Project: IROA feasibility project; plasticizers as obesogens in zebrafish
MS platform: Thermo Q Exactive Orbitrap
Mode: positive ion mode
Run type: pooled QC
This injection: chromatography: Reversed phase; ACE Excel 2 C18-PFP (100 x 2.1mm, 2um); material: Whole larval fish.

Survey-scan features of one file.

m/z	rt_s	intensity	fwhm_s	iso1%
174.938	39	4.3e6	2	2
378.900	39	3.6e6	1	5
310.911	39	3.2e6	2	5
258.898	39	3.0e6	1	4
82.026	39	2.6e6	5	-
352.897	39	3.5e6	1	5
420.882	39	2.2e6	1	7
368.869	39	1.6e6	1	-
216.922	40	2.4e7	2	2
284.910	40	2.3e6	1	-
410.856	40	1.5e6	1	-
232.896	40	1.2e7	2	2
248.871	40	2.5e6	2	-
274.882	40	2.4e6	2	-
342.867	40	1.9e6	1	-
276.879	40	1.6e6	1	-
148.935	40	3.2e6	2	-
290.854	40	1.6e6	2	-
206.894	40	8.0e6	2	1
122.924	40	4.2e6	3	-
266.849	40	2.5e6	2	-
264.854	40	2.5e6	2	-
282.824	40	2.2e6	2	-
80.948	41	2.5e7	2	-
82.945	41	9.0e6	2	-
138.906	41	5.9e6	2	-
140.903	41	4.2e6	2	-
196.865	41	2.6e6	2	-
198.862	41	2.6e6	2	-
340.781	41	1.5e6	2	-
96.922	41	1.9e7	2	-
98.919	41	7.7e6	2	-
222.867	41	6.8e6	2	2
238.841	41	2.4e6	2	-
214.836	41	2.2e6	2	-
280.825	41	2.1e6	2	-
154.880	41	2.1e6	2	-
156.877	41	1.6e6	2	-
112.896	41	2.4e7	2	-
114.893	41	1.2e7	2	-
216.014	41	5.1e6	1	6
200.041	41	3.3e6	1	7
212.838	41	2.1e6	2	-
240.839	41	1.8e6	2	-
170.854	41	1.7e6	2	-
231.988	41	1.6e6	1	-
116.891	41	1.4e6	2	-
272.795	42	3.1e6	2	-
270.797	42	2.2e6	2	-
274.791	42	1.6e6	2	-
288.767	42	1.6e6	2	-
194.033	42	5.5e6	1	6
110.071	42	3.3e6	1	5
256.821	42	3.1e6	2	-
254.825	42	2.5e6	2	-
106.050	42	1.8e6	2	-
258.818	42	1.5e6	2	-
156.076	42	5.4e7	1	7
219.027	42	2.7e7	1	7
133.061	42	1.5e6	2	6
155.043	42	1.5e6	2	-
178.058	42	7.3e6	2	6
161.128	42	4.9e6	1	8
148.004	42	3.5e6	2	2
175.118	42	2.0e7	2	6
191.040	42	5.7e6	1	6
142.047	42	3.3e6	2	6
261.011	42	3.1e6	1	6
207.014	42	2.2e6	1	7
164.029	42	2.1e6	1	6
203.052	43	8.4e7	3	7
126.022	43	7.5e6	2	2
383.115	43	4.7e6	2	13
192.074	43	1.1e7	2	7
208.048	43	2.2e6	2	8
205.067	43	1.6e6	2	7
147.076	43	1.1e8	3	6
169.059	43	5.8e7	2	6
130.050	43	2.8e7	3	6
185.032	43	1.9e7	2	6
151.047	43	3.4e6	2	6
152.031	43	3.1e6	2	6
90.055	43	2.5e7	3	0
189.160	43	8.9e6	2	10
175.143	43	6.7e6	2	9
97.029	43	5.3e6	2	5
270.118	43	2.8e6	2	10
170.092	43	9.3e7	2	7
120.065	43	3.6e7	2	4
127.039	43	6.8e6	2	6
145.049	43	6.4e6	2	7
85.028	43	5.3e6	2	6
124.087	43	2.1e6	2	7
102.055	44	2.7e6	3	5
325.113	44	1.5e6	2	14
132.065	44	6.0e6	3	6
198.097	44	3.7e6	2	6
223.092	44	2.1e6	1	7
241.102	44	1.6e6	1	6
258.110	45	2.6e7	2	8
280.092	45	1.8e7	2	9
296.066	45	6.0e6	2	9
121.072	45	7.8e7	2	2
189.134	45	2.0e6	2	7
148.060	45	4.1e7	2	5
198.124	45	9.7e6	2	8
188.035	45	4.4e6	2	6
198.084	45	7.1e6	2	6
214.058	45	2.8e6	2	6
83.022	46	5.2e6	2	1
119.034	46	1.6e6	2	3
176.103	46	2.7e7	2	6
166.053	46	2.2e7	2	5
159.076	46	6.6e6	2	6
146.081	46	4.8e6	2	5
156.042	46	1.7e6	3	-
115.037	47	2.7e6	2	3
257.147	47	6.7e6	1	11
235.165	47	1.3e7	2	11
140.068	47	5.3e6	2	5
118.086	48	2.5e8	2	6
159.051	48	2.8e6	2	4
173.092	48	2.1e6	2	7
104.071	48	2.3e7	2	5
160.096	48	2.5e6	2	7
187.058	49	1.4e7	2	7
99.044	49	1.9e6	2	-
143.041	49	1.8e6	3	-
129.055	49	9.4e6	2	6
182.102	49	6.9e6	2	7
266.083	49	3.7e6	2	20
184.049	49	3.5e6	2	16
165.075	49	1.8e6	2	7
104.107	49	1.2e8	2	6
221.186	49	2.7e7	2	10
131.533	49	4.0e6	3	-
243.183	50	2.2e6	2	12
117.068	50	4.2e6	2	-
116.070	50	7.4e8	2	6
70.065	50	1.1e7	2	5
138.052	50	9.1e6	2	6
231.133	51	1.9e6	2	12
134.027	51	1.6e6	2	-
147.022	51	1.6e6	2	-
129.066	51	5.0e7	2	5
315.079	51	6.2e6	5	9
83.060	52	2.2e6	14	6
346.008	52	1.7e6	3	-
217.081	52	1.5e7	2	8
317.054	53	3.0e6	3	12
132.076	53	1.9e8	2	5
135.095	53	1.1e7	2	4
235.092	53	1.0e7	4	10
119.016	53	6.0e6	2	5
133.074	53	1.9e6	2	-
136.042	53	1.9e6	2	6
189.087	53	6.1e6	4	8
207.144	53	2.4e6	1	9
293.097	53	3.3e8	4	11
160.060	53	2.9e6	4	7
151.144	54	1.1e7	2	6
76.076	54	1.1e7	2	3
175.031	54	3.7e6	6	12
177.087	54	2.3e6	6	-
131.081	54	1.7e6	3	-
130.086	54	8.3e6	2	6
189.134	55	4.5e6	2	6
104.070	55	2.0e6	2	-
227.125	55	1.5e7	2	8
138.055	55	1.1e7	2	7
114.066	55	3.3e8	2	5
115.063	55	4.1e6	2	5
166.026	55	2.1e6	6	11
249.108	56	2.3e6	4	10
162.112	56	2.9e8	2	8
157.061	57	1.4e6	2	7
175.107	57	3.3e6	2	7
192.032	58	1.5e6	3	6
130.109	59	3.5e6	3	5
273.203	60	1.5e6	3	13
120.065	60	2.1e6	2	5
203.149	60	2.0e6	3	8
144.102	60	9.4e7	3	8
287.196	60	2.8e6	2	14
166.084	60	3.0e6	3	7
309.177	61	1.7e6	3	15
125.986	61	2.2e6	13	-
90.526	61	6.4e6	9	-
99.531	61	3.9e6	7	-
79.018	61	2.3e6	12	-
88.023	61	2.0e6	6	-
141.959	61	1.7e6	7	2
96.531	64	3.0e6	3	-
161.012	64	2.7e6	3	5
108.039	64	2.2e6	3	-
237.064	64	2.0e6	2	8
116.547	64	2.0e6	2	-
105.038	64	1.0e7	2	1
134.059	64	3.0e6	2	-
141.066	64	2.9e6	2	6
99.041	64	1.8e6	2	3
96.033	64	1.6e6	2	-
118.086	66	6.2e8	3	6
72.081	66	4.4e7	3	5
140.068	66	8.9e6	3	5
119.083	66	1.9e6	3	5
83.060	66	1.4e6	5	-
125.986	68	2.0e6	4	3
203.034	68	1.8e6	2	6
90.526	68	5.5e6	4	-
79.018	68	1.8e6	4	-
99.531	68	2.8e6	2	-
205.118	69	2.4e6	2	9
119.018	70	1.3e7	5	-
132.025	70	1.5e6	4	-
155.028	70	6.5e6	4	11
130.526	70	4.0e6	5	-
118.050	70	3.4e6	2	6
140.032	70	1.6e6	3	3
110.012	70	1.5e6	5	-
130.086	70	1.8e7	3	6
148.096	70	7.6e6	2	7
91.039	70	2.0e6	4	-
174.991	71	2.0e6	7	-
280.139	72	1.6e6	2	11
128.023	72	7.0e6	5	-
156.077	72	1.7e6	2	6
103.520	73	3.0e6	6	1
115.028	73	4.4e6	6	1
146.117	74	2.2e7	3	8
144.102	74	3.8e6	3	7
130.086	75	2.1e7	3	6
148.043	76	7.9e6	4	5
162.076	76	1.5e6	3	6
115.050	77	4.4e6	2	-
150.058	82	5.9e7	3	5
133.032	82	7.1e6	3	5
104.053	82	2.6e6	3	5
267.058	83	1.6e6	3	11
245.076	84	2.2e6	3	10
186.113	90	2.9e6	3	10
123.055	94	3.8e6	3	7
79.018	94	2.0e6	33	-
131.034	95	2.7e6	4	5
158.117	95	1.5e6	4	9
231.083	104	2.3e6	3	9
134.534	104	1.9e6	3	2
152.031	104	6.4e6	3	6
130.050	105	7.4e7	4	6
259.092	105	3.4e6	3	11
148.096	105	2.6e6	3	6
337.062	106	3.6e6	3	12
169.036	107	1.1e8	4	6
185.030	107	2.4e6	4	5
155.081	116	2.4e7	4	8
128.070	116	3.7e6	4	6
159.027	117	5.0e6	5	-
137.045	118	5.7e7	4	5
295.066	118	3.4e6	4	11
88.023	119	1.8e6	24	-
127.037	123	5.0e6	3	4
87.044	123	4.7e6	3	5
133.033	123	1.7e6	3	2
86.096	131	2.6e7	4	6
132.102	131	3.0e8	4	7
154.083	131	4.6e6	4	6
101.023	134	3.0e6	3	-
122.037	136	2.3e6	4	-
133.033	136	2.7e6	3	2
110.528	136	1.8e6	4	1
127.037	136	1.7e6	3	4
153.041	145	4.2e6	4	5
142.164	147	1.7e7	2	6
141.158	147	2.0e6	2	-
154.083	148	7.4e6	4	7
132.102	149	4.7e8	5	6
86.096	149	3.6e7	5	0
138.122	149	2.0e7	5	1
87.100	149	2.0e6	5	-
133.099	149	1.5e6	5	-
134.105	150	1.7e6	6	8
132.141	151	1.4e6	2	-
205.063	163	1.7e6	6	7
113.034	164	3.3e6	5	5
162.058	170	1.4e7	4	7
160.133	176	7.6e6	7	9
99.531	200	3.9e6	60	1
188.101	201	8.3e6	5	-
182.081	202	1.1e8	5	10
165.054	202	1.2e7	5	10
204.063	202	6.6e6	4	10
136.076	202	6.4e6	5	9
125.986	202	3.0e6	89	-
79.018	202	2.2e6	105	-
123.044	202	1.5e6	5	7
141.959	202	2.4e6	106	-
88.023	205	2.0e6	59	-
110.546	213	3.8e6	8	-
205.016	213	1.6e6	7	-
127.073	213	1.8e7	6	5
124.065	214	2.8e6	5	1
189.043	214	2.8e6	7	-
176.106	214	8.6e6	4	16
209.174	214	3.6e6	4	11
105.091	214	3.1e7	5	6
87.081	214	2.5e7	5	6
133.070	214	7.9e6	5	1
293.126	214	4.6e6	4	12
122.054	216	2.5e6	8	-
101.541	216	1.7e6	8	-
113.049	216	1.4e6	9	-
214.107	222	2.4e6	6	11
101.060	240	1.6e6	5	6
88.023	286	2.1e6	156	-
204.122	286	2.6e7	9	10
100.076	293	2.0e6	11	7
153.066	295	3.7e6	8	7
229.155	358	3.6e6	3	12
174.124	361	2.2e6	3	8
157.083	365	1.5e6	3	6
167.056	371	1.7e6	2	7
120.081	375	6.5e7	3	8
172.106	375	3.2e7	3	3
188.068	375	6.7e6	3	9
126.101	375	4.2e6	3	-
149.059	375	3.0e6	3	10
131.049	375	1.9e6	3	9
103.054	375	1.6e6	3	10
166.086	375	3.9e8	3	10
83.061	375	3.9e6	6	-
176.074	378	3.1e6	3	7
152.070	379	1.6e6	3	8
167.056	382	1.4e6	2	6
157.083	386	2.5e6	4	5
176.074	389	2.6e6	2	7
209.092	390	7.2e6	3	11
220.118	397	1.5e6	2	10
217.104	399	1.5e6	2	8
218.138	403	9.8e6	2	11
98.512	403	1.7e6	195	-
159.065	410	4.4e6	2	8
141.054	410	3.9e6	2	8
181.047	410	3.8e6	2	8
176.092	410	3.6e6	2	7
113.060	410	2.3e6	2	6
128.529	410	1.7e6	2	1
160.075	412	1.6e6	2	10
177.102	412	1.4e6	2	11
185.080	415	1.8e6	2	10
185.128	418	4.8e6	2	10
207.110	418	1.9e6	2	9
181.072	420	3.0e7	2	7
160.045	420	2.3e6	2	12
83.061	420	1.9e6	2	5
171.553	420	1.7e6	2	14
140.068	420	1.5e6	5	5
152.070	423	5.3e6	2	9
114.091	424	4.1e6	4	8
185.080	428	2.0e6	2	10
261.143	441	1.6e6	2	12
181.072	443	4.4e7	2	7
83.061	443	2.4e6	2	5
232.155	443	3.6e6	2	12
172.133	447	5.2e6	2	10
199.096	447	1.7e6	2	11
232.155	448	2.8e6	2	12
173.081	449	6.9e6	2	9
213.073	449	1.7e6	2	9
209.128	449	1.6e6	2	12
187.097	451	9.4e6	2	10
205.107	451	5.5e6	2	10
169.086	451	5.3e6	2	10
227.089	451	4.9e6	1	10
142.544	451	2.8e6	2	1
151.075	451	2.5e6	2	10
151.549	451	1.9e6	1	11
123.080	451	1.6e6	2	7
197.128	452	2.5e6	2	11
344.226	452	1.6e6	2	17
202.107	453	1.1e7	2	10
207.062	453	6.8e6	2	9
230.138	453	5.3e6	3	11
185.081	453	3.8e6	2	10
83.061	453	2.1e6	7	6
223.036	453	1.8e6	2	10
173.081	456	4.2e6	2	9
81.521	457	1.8e6	57	-
167.012	459	1.8e6	107	-
83.060	459	6.0e6	4	5
230.098	459	1.8e6	2	19
208.116	459	9.9e7	2	17
191.089	459	2.8e7	2	12
207.109	459	2.4e6	2	-
205.097	459	3.6e8	2	12
216.133	459	2.2e8	2	0
188.070	459	1.1e8	2	12
199.108	459	5.3e7	2	0
215.130	459	2.1e7	2	-
198.104	459	4.6e6	2	-
389.171	459	2.8e6	2	22
